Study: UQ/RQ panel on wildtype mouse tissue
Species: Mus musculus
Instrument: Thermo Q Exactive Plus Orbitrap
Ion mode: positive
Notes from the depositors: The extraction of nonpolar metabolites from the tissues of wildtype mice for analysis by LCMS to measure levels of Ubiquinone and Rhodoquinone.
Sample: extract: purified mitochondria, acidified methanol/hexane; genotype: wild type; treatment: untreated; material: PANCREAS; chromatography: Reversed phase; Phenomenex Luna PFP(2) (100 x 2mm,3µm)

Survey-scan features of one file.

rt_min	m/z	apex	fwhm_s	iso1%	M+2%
9.99	897.471	3.3e4	1	-	-
9.99	892.470	3.7e4	5	-	-
9.99	822.615	3.0e4	4	-	-
9.99	852.558	2.5e4	2	-	-
10.00	848.654	2.6e4	6	-	-
10.00	835.523	4.7e4	1	-	-
10.00	914.454	2.4e4	3	-	-
10.00	892.663	3.5e4	1	-	-
10.00	854.589	3.0e4	3	-	-
10.01	916.526	6.0e4	3	-	-
10.01	946.577	5.1e4	1	61	-
10.01	917.501	3.7e4	4	-	-
10.01	964.501	3.4e4	5	-	-
10.01	918.541	3.1e4	1	-	-
10.01	966.535	2.9e4	3	-	-
10.01	894.465	2.5e4	1	-	-
10.01	762.485	3.6e4	1	-	-
10.01	950.460	2.8e4	2	-	-
10.02	903.499	6.0e4	1	-	-
10.02	965.496	2.7e4	5	-	-
10.02	846.620	2.3e4	2	-	-
10.02	963.466	2.1e4	2	-	-
10.02	944.467	4.4e4	2	-	-
10.02	930.492	3.7e4	1	-	-
10.02	779.577	2.7e4	3	-	-
10.02	923.729	2.5e4	3	-	-
10.02	970.476	2.3e4	2	-	-
10.02	971.478	2.3e4	2	-	-
10.02	957.531	2.2e4	2	-	-
10.03	829.555	7.5e4	5	-	-
10.03	857.506	4.7e4	4	-	-
10.03	774.526	4.4e4	2	63	-
10.03	848.528	4.3e4	3	63	49
10.03	999.515	3.9e4	2	-	-
10.03	802.534	3.6e4	3	-	-
10.03	989.488	3.1e4	3	73	68
10.03	898.543	2.3e4	1	-	-
10.03	934.567	5.6e4	2	-	-
10.03	929.496	4.4e4	2	-	-
10.03	763.501	3.4e4	2	-	-
10.03	798.533	2.4e4	1	-	-
10.03	924.483	2.3e4	1	-	-
10.03	856.487	5.8e4	2	-	-
10.03	874.531	4.9e4	2	-	-
10.04	935.582	4.0e4	4	-	-
10.04	922.722	3.9e4	4	-	-
10.04	879.607	2.8e4	1	-	-
10.04	927.506	2.5e4	1	-	-
10.04	884.526	7.6e4	6	-	-
10.04	861.545	6.5e4	54	-	-
10.04	913.606	3.5e4	3	-	-
10.04	930.475	2.3e4	1	-	-
10.04	955.520	2.1e4	3	-	-
10.04	835.525	6.3e4	2	-	-
10.04	762.487	4.4e4	1	-	-
10.04	957.519	3.1e4	2	-	-
10.04	865.602	2.7e4	1	-	-
10.04	619.307	2.6e4	2	-	-
10.04	918.537	2.2e4	1	-	-
10.05	852.575	3.5e4	3	-	-
10.05	854.585	5.0e4	5	-	-
10.05	893.481	2.2e4	5	-	-
10.05	936.554	2.2e4	2	-	-
10.05	958.510	2.1e4	3	-	-
10.05	877.571	7.6e4	54	-	-
10.05	903.571	6.1e4	1	-	-
10.05	892.660	3.9e4	3	-	-
10.05	900.549	3.1e4	20	-	-
10.06	826.566	5.4e4	2	48	-
10.06	956.499	5.1e4	2	-	-
10.06	928.609	5.2e4	4	-	-
10.06	896.478	3.3e4	5	-	-
10.06	950.490	2.4e4	3	-	-
10.06	832.256	2.4e4	3	-	-
10.06	800.548	3.5e4	3	42	-
10.06	947.501	4.8e4	3	59	-
10.06	798.529	4.4e4	2	-	-
10.06	897.482	4.0e4	7	67	-
10.06	852.557	2.6e4	2	-	-
10.06	692.523	2.4e4	17	-	-
10.07	880.602	5.7e4	2	-	-
10.07	875.490	4.8e4	7	-	-
10.07	928.579	4.8e4	2	-	-
10.07	850.484	3.9e4	2	-	-
10.07	927.753	3.8e4	14	-	-
10.07	846.487	2.9e4	4	-	-
10.07	824.560	2.5e4	2	-	-
10.07	802.467	3.7e4	2	-	-
10.07	891.639	6.4e4	8	-	-
10.07	901.534	2.6e4	1	-	-
10.08	842.563	5.1e4	43	-	-
10.08	908.635	2.1e4	1	-	-
10.08	892.474	2.8e4	5	-	-
10.09	924.502	2.3e4	6	-	-
10.09	892.648	4.6e4	9	-	-
10.09	779.589	2.1e4	1	-	-
10.09	907.602	6.0e4	5	-	-
10.09	893.474	2.4e4	25	-	-
10.09	850.498	2.4e4	1	-	-
10.09	884.505	4.4e4	2	-	-
10.09	908.630	2.5e4	4	-	-
10.09	930.621	2.2e4	2	-	-
10.10	844.451	3.5e4	5	-	-
10.10	891.473	3.0e4	5	-	-
10.10	890.438	3.9e4	2	-	-
10.10	864.602	3.3e4	4	-	-
10.10	928.606	4.6e4	7	-	-
10.11	792.662	2.4e4	1	-	-
10.11	894.481	2.3e4	6	81	-
10.11	934.521	2.3e4	14	-	-
10.11	939.477	3.0e4	15	-	-
10.11	882.624	3.0e4	1	-	-
10.12	778.575	5.1e4	54	-	-
10.12	890.464	3.7e4	11	-	-
10.12	874.744	2.7e4	2	-	-
10.12	891.451	2.6e4	1	-	-
10.12	631.554	3.7e4	19	-	-
10.12	822.606	3.1e4	3	43	-
10.12	898.494	2.4e4	3	-	-
10.12	777.556	2.4e4	9	-	-
10.13	884.518	4.4e4	2	-	-
10.13	832.247	2.8e4	5	-	-
10.13	866.483	2.1e4	5	-	-
10.13	850.479	2.3e4	1	-	-
10.14	872.456	3.4e4	16	-	-
10.14	927.515	3.1e4	3	-	-
10.14	848.475	3.1e4	6	-	-
10.14	852.560	2.7e4	2	-	-
10.14	864.588	3.9e4	10	-	-
10.14	829.538	2.7e4	3	-	-
10.14	944.480	5.1e4	27	-	-
10.14	820.529	3.3e4	2	-	-
10.14	779.586	2.4e4	3	-	-
10.15	755.571	3.5e4	44	-	-
10.15	891.471	2.9e4	29	-	-
10.15	930.620	2.5e4	1	-	-
10.15	884.502	4.0e4	1	-	-
10.15	881.604	2.5e4	5	-	-
10.16	774.614	3.0e4	1	-	-
10.16	822.613	2.9e4	8	-	-
10.16	800.656	2.1e4	10	-	-
10.16	813.672	3.5e4	13	-	-
10.16	875.487	3.2e4	4	-	-
10.16	829.551	2.6e4	2	-	-
10.16	992.472	2.3e4	5	-	-
10.17	907.627	6.2e4	3	-	-
10.17	927.526	2.7e4	1	-	-
10.17	892.485	2.2e4	1	-	-
10.18	835.600	4.6e4	10	-	-
10.18	795.569	3.3e4	45	-	-
10.18	774.598	2.9e4	2	-	-
10.18	898.496	2.5e4	3	-	-
10.18	828.535	4.7e4	14	-	-
10.18	884.505	4.1e4	4	-	-
10.18	881.505	3.5e4	19	-	-
10.18	848.456	2.4e4	2	-	-
10.18	777.549	2.3e4	1	-	-
10.18	846.467	2.1e4	1	-	-
10.18	721.566	2.9e4	17	-	-
10.18	927.513	2.8e4	30	-	-
10.18	894.479	2.2e4	7	-	-
10.18	893.649	2.2e4	12	-	-
10.19	798.594	2.6e4	3	-	-
10.19	865.589	4.3e4	52	-	-
10.19	892.473	2.6e4	5	-	-
10.19	991.469	2.2e4	7	-	-
10.19	649.518	4.2e4	21	-	-
10.20	882.496	5.9e4	12	-	-
10.20	779.587	2.5e4	2	-	-
10.20	777.550	2.3e4	1	-	-
10.20	829.535	2.7e4	2	-	-
10.20	607.560	3.3e4	8	-	-
10.20	854.587	3.2e4	3	-	-
10.20	852.556	2.8e4	6	-	-
10.20	898.501	2.2e4	16	-	-
10.21	829.547	2.5e4	1	-	-
10.21	907.627	6.3e4	5	-	-
10.21	990.467	4.2e4	16	-	-
10.21	846.636	3.0e4	9	-	-
10.21	820.558	2.8e4	2	-	-
10.21	907.599	5.0e4	2	-	-
10.22	928.606	4.5e4	3	-	-
10.22	892.477	2.3e4	13	-	-
10.23	940.490	2.9e4	14	-	-
10.23	879.583	2.7e4	2	-	-
10.23	988.465	3.9e4	17	-	-
10.23	892.656	3.7e4	4	-	-
10.23	829.554	2.5e4	1	-	-
10.23	881.610	2.5e4	3	-	-
10.23	846.483	2.3e4	11	-	-
10.23	775.540	2.2e4	1	-	-
10.24	782.869	3.7e4	76	-	-
10.24	832.252	3.0e4	9	-	-
10.24	991.461	2.2e4	2	-	-
10.24	992.468	2.7e4	12	-	-
10.24	872.481	2.6e4	2	-	-
10.24	844.474	2.4e4	2	-	-
10.24	775.554	2.2e4	1	-	-
10.25	884.512	4.0e4	3	-	-
10.25	779.574	2.6e4	4	-	-
